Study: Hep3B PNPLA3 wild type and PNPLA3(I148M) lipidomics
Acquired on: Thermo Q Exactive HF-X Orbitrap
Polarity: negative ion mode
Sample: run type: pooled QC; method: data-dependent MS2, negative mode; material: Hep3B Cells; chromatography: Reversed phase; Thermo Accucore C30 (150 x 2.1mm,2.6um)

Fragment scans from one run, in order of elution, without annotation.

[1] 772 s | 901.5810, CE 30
66.891 | 184; 71.935 | 186; 132.887 | 176; 138.943 | 198; 217.926 | 237; 227.756 | 183; 302.831 | 1000; 319.264 | 289; 365.322 | 233; 569.450 | 223; 576.054 | 300; 703.464 | 360

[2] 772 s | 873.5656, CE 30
103.093 | 124; 112.984 | 205; 120.035 | 139; 247.739 | 123; 291.347 | 130; 302.830 | 1000; 438.044 | 137; 502.240 | 135; 508.953 | 125; 571.787 | 140; 610.291 | 155; 712.205 | 185; 712.270 | 315; 840.019 | 121

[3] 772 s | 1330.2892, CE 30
101.040 | 115; 106.926 | 118; 244.049 | 127; 302.832 | 1000; 662.861 | 173; 712.266 | 192; 712.336 | 341

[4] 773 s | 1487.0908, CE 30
150.035 | 25; 208.977 | 32; 281.249 | 1000; 282.252 | 283; 302.820 | 141; 302.842 | 117; 331.178 | 31; 490.709 | 35; 607.235 | 38; 691.768 | 31; 699.096 | 33; 720.438 | 100; 720.505 | 47; 874.450 | 32; 881.516 | 31; 1360.580 | 28

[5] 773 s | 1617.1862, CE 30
114.725 | 42; 129.798 | 37; 185.851 | 39; 205.004 | 46; 216.577 | 41; 233.089 | 44; 281.249 | 1000; 282.252 | 241; 302.832 | 165; 355.301 | 36; 371.910 | 43; 396.232 | 44; 413.392 | 47; 452.230 | 41; 482.652 | 43; 643.329 | 41

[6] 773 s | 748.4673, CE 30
62.066 | 383; 114.981 | 291; 146.154 | 320; 201.854 | 309; 219.218 | 322; 241.110 | 279; 302.837 | 1000; 308.010 | 320; 403.847 | 309; 702.357 | 510

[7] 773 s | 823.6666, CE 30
68.970 | 141; 76.091 | 162; 104.988 | 149; 154.892 | 171; 212.926 | 1000; 212.938 | 145; 287.127 | 165; 302.833 | 289; 322.350 | 166; 331.178 | 159; 648.659 | 199; 721.808 | 174

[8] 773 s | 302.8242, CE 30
59.923 | 157; 125.869 | 132; 151.110 | 118; 175.790 | 120; 177.226 | 115; 210.011 | 122; 268.736 | 149; 302.824 | 1000

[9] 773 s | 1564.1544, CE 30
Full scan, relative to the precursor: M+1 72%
137.565 | 118; 145.109 | 123; 163.408 | 136; 203.742 | 112; 209.118 | 119; 211.940 | 218; 211.949 | 908; 232.664 | 124; 243.869 | 128; 255.233 | 499; 265.342 | 112; 281.249 | 1000; 284.659 | 129; 302.825 | 297; 338.857 | 118; 405.968 | 123; 416.456 | 153; 588.072 | 121; 783.203 | 128; 1328.091 | 158; 1328.924 | 168; 1350.506 | 132

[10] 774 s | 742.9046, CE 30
140.011 | 28; 281.248 | 1000; 282.252 | 63

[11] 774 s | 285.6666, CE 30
52.156 | 181; 52.600 | 183; 56.319 | 200; 166.493 | 208; 211.919 | 1000; 211.932 | 706

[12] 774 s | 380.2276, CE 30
98.968 | 271; 214.945 | 1000; 221.958 | 281; 268.256 | 275; 287.840 | 280; 325.909 | 250; 328.906 | 271; 344.142 | 360

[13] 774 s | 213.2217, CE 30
53.004 | 29; 90.019 | 31; 90.979 | 30; 95.981 | 27; 99.997 | 32; 116.046 | 27; 168.989 | 1000; 200.069 | 31

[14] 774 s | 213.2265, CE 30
55.934 | 34; 62.075 | 55; 168.988 | 1000; 200.177 | 36

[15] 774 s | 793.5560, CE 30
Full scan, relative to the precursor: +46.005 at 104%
85.980 | 264; 98.025 | 278; 104.916 | 307; 204.166 | 432; 259.244 | 335; 269.249 | 593; 277.886 | 318; 302.837 | 1000; 303.233 | 795; 304.237 | 456; 309.281 | 560; 544.468 | 358; 610.218 | 359; 629.064 | 339; 661.084 | 364; 699.361 | 341; 763.551 | 367

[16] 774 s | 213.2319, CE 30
62.222 | 65; 74.053 | 33; 104.584 | 31; 168.988 | 1000

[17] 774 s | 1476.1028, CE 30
187.953 | 86; 214.887 | 300; 253.217 | 150; 255.232 | 155; 281.249 | 1000; 302.825 | 106; 459.261 | 95; 660.318 | 94; 1022.910 | 93; 1119.415 | 102; 1435.378 | 104

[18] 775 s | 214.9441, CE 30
143.851 | 1000; 163.145 | 871

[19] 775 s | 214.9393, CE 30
57.898 | 604; 62.070 | 1000; 92.004 | 606; 105.038 | 672; 161.161 | 630

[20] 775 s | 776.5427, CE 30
62.906 | 220; 76.058 | 225; 97.998 | 259; 102.070 | 227; 253.217 | 392; 255.233 | 635; 302.816 | 339; 302.835 | 1000; 377.413 | 286; 431.471 | 247; 571.477 | 308; 637.386 | 282; 701.917 | 334

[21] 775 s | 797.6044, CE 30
91.924 | 121; 101.034 | 107; 185.954 | 110; 224.839 | 133; 241.216 | 142; 282.922 | 123; 288.293 | 143; 302.825 | 1000; 302.846 | 147; 417.140 | 119; 633.294 | 122; 698.217 | 176; 718.278 | 352; 718.346 | 217

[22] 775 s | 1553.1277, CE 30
113.762 | 64; 119.091 | 60; 121.885 | 70; 186.649 | 84; 187.925 | 59; 193.745 | 60; 218.912 | 70; 266.962 | 74; 281.248 | 1000; 282.253 | 238; 286.442 | 66; 302.826 | 521; 336.164 | 70; 373.466 | 75; 509.682 | 84; 532.600 | 73; 718.424 | 159

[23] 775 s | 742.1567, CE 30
140.011 | 33; 281.248 | 1000

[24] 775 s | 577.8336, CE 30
62.031 | 465; 76.877 | 435; 252.936 | 430; 266.090 | 459; 280.309 | 438; 302.821 | 1000; 302.840 | 678; 310.279 | 419; 366.253 | 488; 366.282 | 456; 370.318 | 422; 372.980 | 474; 379.947 | 423; 417.849 | 514; 489.974 | 487; 497.454 | 501; 571.062 | 492

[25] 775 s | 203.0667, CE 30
61.155 | 930; 63.064 | 778; 71.253 | 859; 86.152 | 879; 89.638 | 800; 97.271 | 812; 115.124 | 894; 149.308 | 1000; 180.709 | 883; 183.843 | 891

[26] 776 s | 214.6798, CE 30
77.960 | 1000; 80.081 | 969; 125.006 | 873; 180.172 | 857; 191.936 | 917

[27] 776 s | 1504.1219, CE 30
133.187 | 47; 135.740 | 47; 168.846 | 42; 198.477 | 51; 214.893 | 148; 249.518 | 47; 271.359 | 43; 281.249 | 1000; 282.252 | 448; 289.527 | 43; 302.235 | 50; 362.731 | 54; 588.862 | 52; 589.858 | 47; 1050.723 | 51

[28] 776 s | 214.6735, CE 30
145.980 | 1000; 203.044 | 945

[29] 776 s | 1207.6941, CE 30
84.074 | 96; 295.834 | 124; 302.833 | 1000; 307.745 | 112; 329.945 | 121; 331.194 | 111; 602.564 | 111; 716.815 | 238; 716.898 | 264; 1014.780 | 117; 1161.343 | 146

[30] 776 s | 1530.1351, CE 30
122.789 | 36; 151.971 | 36; 180.940 | 35; 267.362 | 37; 281.249 | 1000; 282.252 | 384; 283.254 | 69; 302.832 | 312; 325.875 | 34; 334.608 | 33; 336.355 | 35; 342.074 | 34; 487.643 | 38; 701.977 | 37; 716.393 | 80; 716.455 | 41; 720.490 | 38; 951.847 | 44; 1207.378 | 45

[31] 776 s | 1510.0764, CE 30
114.440 | 83; 120.139 | 84; 150.940 | 84; 190.635 | 92; 214.898 | 375; 281.248 | 1000; 282.251 | 221; 283.264 | 168; 303.233 | 302; 373.229 | 86; 384.832 | 86; 469.075 | 92; 514.596 | 88; 546.006 | 91; 867.566 | 104; 967.939 | 97; 1106.332 | 105; 1435.501 | 92; 1439.335 | 104

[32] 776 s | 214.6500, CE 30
54.981 | 885; 165.952 | 1000; 176.949 | 952

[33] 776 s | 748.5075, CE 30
55.055 | 145; 77.970 | 168; 155.189 | 160; 256.255 | 188; 302.831 | 1000; 642.668 | 179; 655.245 | 177; 698.241 | 177; 705.302 | 263; 736.355 | 182

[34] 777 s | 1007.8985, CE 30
180.784 | 219; 211.070 | 232; 251.788 | 226; 302.818 | 452; 302.839 | 1000; 421.353 | 283; 453.398 | 268; 652.875 | 254; 696.459 | 244; 776.983 | 323

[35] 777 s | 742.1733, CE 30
140.011 | 26; 281.248 | 1000

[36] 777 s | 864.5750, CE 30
62.016 | 124; 65.070 | 93; 71.946 | 101; 85.881 | 81; 153.043 | 94; 173.968 | 81; 211.016 | 1000; 230.259 | 92; 247.904 | 87; 249.904 | 97; 283.264 | 362; 302.821 | 182; 302.841 | 173; 473.667 | 93; 513.257 | 102

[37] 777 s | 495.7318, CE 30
119.000 | 782; 147.860 | 896; 160.205 | 818; 184.166 | 774; 302.826 | 1000; 491.849 | 815

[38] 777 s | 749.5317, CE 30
155.925 | 253; 169.825 | 251; 195.858 | 293; 202.017 | 246; 234.732 | 255; 273.978 | 277; 302.823 | 1000; 302.844 | 573; 308.788 | 244; 359.304 | 233; 403.059 | 258; 446.821 | 270; 706.907 | 290; 706.971 | 404

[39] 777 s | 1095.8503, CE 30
86.047 | 234; 112.985 | 418; 128.858 | 193; 216.120 | 243; 280.780 | 228; 291.338 | 254; 302.824 | 1000; 470.663 | 217; 503.373 | 228; 517.785 | 276; 707.016 | 369; 715.852 | 225; 824.007 | 221

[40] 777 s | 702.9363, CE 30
50.910 | 305; 88.055 | 243; 121.157 | 250; 160.801 | 263; 171.115 | 295; 234.930 | 317; 302.838 | 1000; 594.852 | 333; 623.377 | 359

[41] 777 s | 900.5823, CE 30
96.102 | 840; 107.895 | 807; 164.829 | 819; 193.080 | 886; 235.298 | 795; 243.790 | 844; 331.276 | 860; 525.726 | 935; 556.131 | 817; 699.668 | 817; 776.562 | 794; 857.043 | 1000; 898.059 | 871

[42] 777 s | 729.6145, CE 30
53.078 | 204; 68.016 | 191; 79.046 | 199; 277.332 | 238; 300.802 | 214; 302.832 | 1000; 340.823 | 205; 399.323 | 199; 402.096 | 202; 525.734 | 254; 536.018 | 233; 619.477 | 205; 619.879 | 252; 692.370 | 246; 702.223 | 304

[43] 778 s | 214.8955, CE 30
61.956 | 1000; 179.855 | 953; 197.173 | 802

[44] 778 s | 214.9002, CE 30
54.054 | 521; 62.054 | 1000; 80.978 | 480; 89.086 | 477; 125.847 | 502; 139.019 | 602; 149.839 | 588; 170.861 | 512; 211.876 | 602

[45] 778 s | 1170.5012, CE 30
120.860 | 507; 148.945 | 502; 302.830 | 1000; 420.762 | 507; 478.344 | 500; 737.652 | 562; 901.911 | 527; 952.618 | 556; 1055.130 | 567; 1069.495 | 531

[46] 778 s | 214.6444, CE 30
62.071 | 1000; 62.073 | 814; 81.996 | 854; 87.897 | 858; 125.844 | 829

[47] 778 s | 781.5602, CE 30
62.068 | 731; 71.922 | 390; 81.048 | 378; 114.953 | 515; 269.817 | 487; 302.821 | 975; 302.841 | 1000; 319.264 | 766; 377.942 | 529; 406.463 | 562; 451.241 | 462; 602.263 | 481

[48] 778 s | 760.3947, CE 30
54.058 | 249; 75.005 | 234; 122.988 | 318; 175.855 | 273; 226.078 | 237; 263.293 | 242; 298.172 | 262; 302.835 | 1000; 334.776 | 275; 395.952 | 250; 398.144 | 246; 702.142 | 474

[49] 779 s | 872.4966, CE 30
62.084 | 380; 62.904 | 389; 91.090 | 361; 94.968 | 352; 109.081 | 333; 112.984 | 721; 156.992 | 434; 170.847 | 357; 260.861 | 333; 264.792 | 448; 302.821 | 1000; 302.841 | 569; 452.267 | 399; 818.213 | 472

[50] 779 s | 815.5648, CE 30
65.090 | 134; 82.064 | 115; 98.966 | 117; 118.989 | 127; 126.970 | 128; 139.062 | 103; 152.995 | 127; 172.177 | 137; 183.952 | 113; 188.141 | 102; 213.206 | 122; 215.882 | 113; 286.238 | 133; 302.834 | 1000; 438.794 | 124; 451.011 | 116; 695.994 | 155; 716.742 | 125; 716.775 | 130; 716.847 | 253

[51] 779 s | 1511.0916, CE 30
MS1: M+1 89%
109.725 | 38; 140.011 | 59; 162.658 | 37; 259.242 | 75; 281.249 | 1000; 282.236 | 50; 282.252 | 241; 283.265 | 283; 284.267 | 125; 302.818 | 181; 302.842 | 152; 303.233 | 539; 303.251 | 81; 304.237 | 188; 317.336 | 42; 373.439 | 39; 447.254 | 43; 678.573 | 49; 716.895 | 78; 716.974 | 62; 752.824 | 51; 754.670 | 47; 1281.912 | 44; 1321.147 | 45; 1401.429 | 46
